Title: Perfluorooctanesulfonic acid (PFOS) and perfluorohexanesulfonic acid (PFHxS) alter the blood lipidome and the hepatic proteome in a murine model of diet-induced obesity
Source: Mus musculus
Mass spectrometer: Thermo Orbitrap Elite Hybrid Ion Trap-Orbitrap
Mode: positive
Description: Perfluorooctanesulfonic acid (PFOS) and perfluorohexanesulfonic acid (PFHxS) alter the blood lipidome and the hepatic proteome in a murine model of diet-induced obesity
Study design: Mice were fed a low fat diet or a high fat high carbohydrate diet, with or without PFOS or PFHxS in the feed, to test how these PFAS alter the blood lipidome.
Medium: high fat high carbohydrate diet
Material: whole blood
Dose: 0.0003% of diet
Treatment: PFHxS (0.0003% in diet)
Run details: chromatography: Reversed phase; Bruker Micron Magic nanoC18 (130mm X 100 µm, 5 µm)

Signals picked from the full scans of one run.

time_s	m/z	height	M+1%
2849	911.214	7.6e4	72
2849	986.231	5.0e4	59
2849	985.231	4.9e4	-
2849	989.210	3.1e4	57
2849	987.208	2.9e4	-
2849	914.192	2.6e4	61
2849	1023.213	2.0e4	-
2849	1299.317	2.0e4	127
2853	929.224	3.1e6	86
2853	663.453	1.3e6	44
2853	595.137	2.9e5	44
2853	521.118	1.3e5	34
2853	579.106	1.2e5	40
2853	856.206	1.0e5	-
2853	685.434	8.9e4	42
2853	711.111	5.3e4	-
2853	728.143	3.9e4	-
2853	945.198	3.2e4	82
2853	765.155	2.7e4	58
2853	801.161	2.7e4	-
2853	785.129	2.5e4	48
2853	639.072	2.4e4	-
2853	768.135	2.1e4	70
2858	607.390	1.1e5	43
2858	601.178	2.8e4	45
2858	913.192	2.4e4	-
2861	543.136	2.3e4	-
2890	857.184	1.1e5	-
2890	860.183	2.7e4	57
2894	615.139	1.1e6	47
2894	433.088	3.8e4	-
2898	797.160	2.1e4	56
2902	505.106	4.0e6	27
2902	741.194	2.7e6	68
2902	781.187	1.9e6	67
2902	519.138	1.4e6	33
2902	776.231	9.2e5	65
2902	725.163	4.2e5	58
2902	536.165	5.6e4	-
2902	624.198	3.0e4	-
2902	434.086	2.1e4	27
2902	598.152	2.1e4	-
2910	389.112	2.9e4	-
2910	1008.361	2.0e4	89
2914	417.040	3.8e4	-
2927	617.118	7.0e5	42
2927	595.137	5.0e5	46
2927	650.178	4.4e4	54
2927	636.162	2.6e4	45
2927	359.069	2.4e4	-
2943	612.166	1.2e5	46
2951	557.151	4.2e4	-
2959	432.086	1.7e6	-
2959	448.117	5.5e5	-
2976	358.067	6.7e5	4
2980	373.104	4.9e4	-
2985	595.155	1.1e6	26
2985	491.053	3.0e5	-
2985	403.963	2.7e4	-
2989	383.331	2.9e4	36
2989	369.086	2.5e4	-
2989	404.961	2.1e4	-
2991	355.070	2.1e7	35
2991	400.985	8.2e5	22
2991	352.340	6.0e5	13
2991	401.342	1.7e5	26
2991	359.063	1.5e5	10
2991	374.097	7.1e4	-
2995	429.089	2.2e7	43
2995	445.120	1.1e7	42
2995	577.126	4.8e6	53
2995	415.037	4.6e6	35
2995	593.157	3.5e6	52
2995	359.028	2.1e6	20
2995	489.056	1.7e6	31
2995	373.098	6.6e5	3
2995	418.996	3.7e5	24
2995	563.074	3.3e5	42
2995	433.082	2.9e5	13
2995	367.992	2.8e5	20
2995	475.003	2.2e5	35
2995	531.407	1.8e5	34
2995	373.081	1.3e5	21
2995	402.964	9.5e4	-
2995	597.153	9.3e4	34
2995	492.052	7.5e4	-
2995	399.005	6.7e4	21
2995	369.122	6.3e4	21
2995	433.089	5.9e4	-
2995	419.031	5.3e4	20
2995	1263.323	4.9e4	-
2995	931.201	4.7e4	78
2995	623.040	4.7e4	-
2995	413.058	3.8e4	28
2995	582.121	3.2e4	-
2995	363.022	2.2e4	-
2995	442.011	2.1e4	-
3000	503.108	1.9e7	50
3000	519.139	1.9e6	35
3000	507.100	3.3e5	23
3000	505.089	2.2e5	40
3000	449.114	1.2e5	15
3000	447.100	1.1e5	-
3000	549.022	8.4e4	44
3000	382.044	7.6e4	18
3000	389.112	6.2e4	19
3000	522.118	4.7e4	-
3000	362.024	4.5e4	-
3000	433.047	3.5e4	-
3000	523.132	3.1e4	-
3000	523.114	3.0e4	30
3000	493.049	3.0e4	-
3000	1117.283	2.9e4	-
3000	449.096	2.5e4	-
3004	433.065	2.2e4	-
3007	443.105	3.0e4	30
3007	460.951	2.8e4	41
3007	449.120	2.6e4	-
3007	785.130	2.1e4	-
3016	610.184	1.2e7	58
3016	741.195	6.9e6	73
3016	615.139	2.4e6	49
3016	725.164	1.4e6	57
3016	965.249	9.6e5	58
3016	1037.268	4.0e5	95
3016	1113.286	3.0e5	67
3016	1077.260	2.8e5	95
3016	1151.279	2.0e5	109
3016	1225.298	1.6e5	121
3016	521.118	1.3e5	-
3016	652.145	1.3e5	-
3016	947.218	9.9e4	91
3016	667.175	8.4e4	54
3016	841.153	8.3e4	61
3016	631.112	6.8e4	49
3016	986.232	5.1e4	54
3016	1299.317	5.0e4	106
3016	913.192	4.6e4	62
3016	767.174	4.5e4	60
3016	751.194	4.2e4	73
3016	689.157	3.6e4	68
3016	832.293	3.2e4	-
3016	765.212	3.0e4	49
3016	989.188	2.7e4	-
3016	624.040	2.5e4	-
3016	861.325	2.5e4	-
3016	1021.237	2.4e4	102
3016	1061.227	2.3e4	97
3016	713.091	2.3e4	-
3016	934.198	2.1e4	-
3016	901.210	2.0e4	-
3016	1057.272	2.0e4	-
3020	781.187	1.8e7	73
3020	776.233	6.8e6	73
3020	467.102	4.5e6	40
3020	929.224	1.0e6	79
3020	1003.242	9.1e5	86
3020	855.205	4.8e5	80
3020	924.268	3.9e5	80
3020	998.287	3.8e5	87
3020	815.212	3.8e5	74
3020	601.178	3.0e5	42
3020	797.160	1.5e5	62
3020	637.092	1.4e5	56
3020	653.123	1.4e5	54
3020	1072.305	1.2e5	102
3020	803.169	1.1e5	63
3020	707.168	1.0e5	59
3020	684.202	9.3e4	52
3020	1147.325	9.2e4	100
3020	981.276	8.0e4	64
3020	980.276	8.0e4	-
3020	1146.324	7.9e4	-
3020	431.069	7.8e4	-
3020	1220.343	7.6e4	117
3020	799.180	7.4e4	79
3020	801.160	7.1e4	59
3020	553.389	6.6e4	32
3020	906.257	6.0e4	92
3020	767.136	6.0e4	65
3020	691.136	5.7e4	62
3020	645.203	5.7e4	45
3020	766.159	5.7e4	41
3020	765.155	5.3e4	-
3020	624.199	5.0e4	48
3020	985.232	4.8e4	-
3020	762.180	4.8e4	58
3020	987.209	4.3e4	93
3020	617.118	4.2e4	-
3020	790.245	3.7e4	-
3020	969.245	3.7e4	-
3020	795.219	3.7e4	55
3020	982.253	3.5e4	81
3020	817.257	3.4e4	75
3020	911.213	3.3e4	80
3020	541.120	3.2e4	35
3020	908.236	3.1e4	68
3020	639.072	2.9e4	-
3020	729.140	2.8e4	-
3020	633.149	2.7e4	-
